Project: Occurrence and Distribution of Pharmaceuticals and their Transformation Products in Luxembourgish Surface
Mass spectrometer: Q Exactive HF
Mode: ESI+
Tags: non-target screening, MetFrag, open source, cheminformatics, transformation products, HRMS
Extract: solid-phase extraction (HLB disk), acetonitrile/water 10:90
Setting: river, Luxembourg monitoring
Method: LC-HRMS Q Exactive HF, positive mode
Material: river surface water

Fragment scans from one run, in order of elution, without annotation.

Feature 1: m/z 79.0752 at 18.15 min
(63.998 100)
(61.011 35)
(62.018 8)
(62.990 3)

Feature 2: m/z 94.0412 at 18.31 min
(94.041 100)
(66.046 13)
(65.038 1)

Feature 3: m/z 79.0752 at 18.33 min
(63.998 100)
(61.011 40)
(62.019 7)
(62.990 4)

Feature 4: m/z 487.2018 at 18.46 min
(366.149 100)
(306.128 66)
(308.144 54)
(334.087 38)
(292.076 24)
(348.138 24)
(352.097 22)
(294.128 15)
(350.154 13)
(369.100 11)
(427.145 8)
(308.108 4)
(445.154 4)
(208.782 3)

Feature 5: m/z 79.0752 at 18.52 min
(63.998 100)
(61.011 38)
(62.019 9)
(62.990 4)

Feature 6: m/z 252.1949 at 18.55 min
(252.195 100)
(217.046 45)
(215.049 41)
(216.038 17)
(214.041 16)
(123.068 7)
(150.091 1)
(224.107 1)
(208.790 1)
(57.070 1)
(164.107 1)
(234.193 1)

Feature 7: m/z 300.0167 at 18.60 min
(217.046 100)
(254.012 39)
(216.038 11)
(227.058 9)
(283.172 9)
(282.157 4)
(254.162 3)
(286.151 3)
(282.185 3)
(282.006 3)
(219.053 2)

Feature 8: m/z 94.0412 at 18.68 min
(94.041 100)
(66.046 14)
(92.057 2)

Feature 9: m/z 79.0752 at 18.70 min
(63.998 100)
(61.011 36)
(62.019 10)
(62.990 3)

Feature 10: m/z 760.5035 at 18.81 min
(131.070 100)
(59.049 72)
(103.075 18)
(117.091 11)
(175.132 3)
(115.075 3)
(189.112 3)
(57.034 2)

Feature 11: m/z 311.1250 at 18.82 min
(142.938 100)
(311.126 43)
(293.153 7)
(293.190 5)
(265.159 3)
(229.156 3)
(279.137 3)
(95.085 3)
(109.101 3)
(265.193 3)
(251.178 3)
(189.163 2)
(251.143 2)
(297.148 2)

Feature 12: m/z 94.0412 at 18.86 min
(94.041 100)
(66.046 13)
(53.039 2)
(65.038 1)
(72.985 1)

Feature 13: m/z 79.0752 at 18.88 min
(63.998 100)
(61.011 39)
(62.018 11)
(62.990 3)

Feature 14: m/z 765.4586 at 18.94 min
(765.458 100)
(693.438 86)
(621.417 14)
(89.060 10)
(133.086 5)
(87.044 3)
(59.049 3)

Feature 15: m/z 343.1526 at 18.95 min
(240.232 100)
(163.075 17)
(311.126 17)
(142.938 15)
(325.217 9)
(105.033 7)
(311.160 6)
(325.180 5)
(297.222 3)
(95.085 2)
(297.183 2)
(109.101 2)

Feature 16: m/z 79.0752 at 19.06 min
(63.998 100)
(61.011 34)
(62.019 7)
(62.990 4)

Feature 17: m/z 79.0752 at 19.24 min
(63.998 100)
(61.011 32)
(62.019 8)
(62.990 4)

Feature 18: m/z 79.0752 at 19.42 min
(63.998 100)
(61.011 34)
(62.019 9)
(62.990 4)

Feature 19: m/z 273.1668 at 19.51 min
(255.174 100)
(273.168 48)
(227.179 18)
(175.111 2)

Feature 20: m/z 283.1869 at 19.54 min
(283.187 100)
(114.961 49)
(171.024 46)
(57.070 5)
(237.163 3)
(265.158 3)
(223.148 2)
(223.075 2)
(95.085 2)
(265.193 2)
(109.101 2)
(81.070 1)
(123.117 1)
(195.080 1)

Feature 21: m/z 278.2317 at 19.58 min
(58.065 100)
(260.172 19)
(260.209 16)
(155.159 14)
(110.119 14)
(161.803 13)
(93.090 13)
(150.136 13)

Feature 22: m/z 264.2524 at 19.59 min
(58.065 100)
(208.967 10)
(201.163 9)
(246.193 8)
(218.198 8)
(204.183 6)
(187.147 5)
(148.120 3)
(90.976 3)
(228.183 3)
(83.030 3)
(150.136 3)
(260.189 3)
(128.890 2)

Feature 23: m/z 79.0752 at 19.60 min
(63.998 100)
(61.011 36)
(62.018 9)
(62.990 4)

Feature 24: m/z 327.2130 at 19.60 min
(327.212 100)
(295.166 54)
(313.177 9)
(309.184 4)
(98.984 3)
(109.101 1)
(309.220 1)
(281.189 1)
(89.060 1)

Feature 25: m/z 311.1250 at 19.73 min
(142.938 100)
(311.126 45)
(293.189 5)
(265.194 4)
(245.226 4)
(207.023 3)
(95.085 3)
(251.179 3)
(283.205 2)
(171.117 2)

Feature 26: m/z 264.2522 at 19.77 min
(58.065 100)
(218.198 10)
(204.183 8)
(201.164 6)
(107.070 5)
(100.957 4)
(132.870 4)
(91.001 3)
(139.176 3)

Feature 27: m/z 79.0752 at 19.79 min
(63.998 100)
(61.011 38)
(62.018 8)
(62.990 4)

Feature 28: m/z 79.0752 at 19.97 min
(63.998 100)
(61.011 36)
(62.018 7)
(62.990 3)

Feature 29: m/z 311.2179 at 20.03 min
(142.938 100)
(311.218 39)
(95.085 2)
(153.127 2)

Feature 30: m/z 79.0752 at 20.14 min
(63.998 100)
(61.011 31)
(62.018 9)
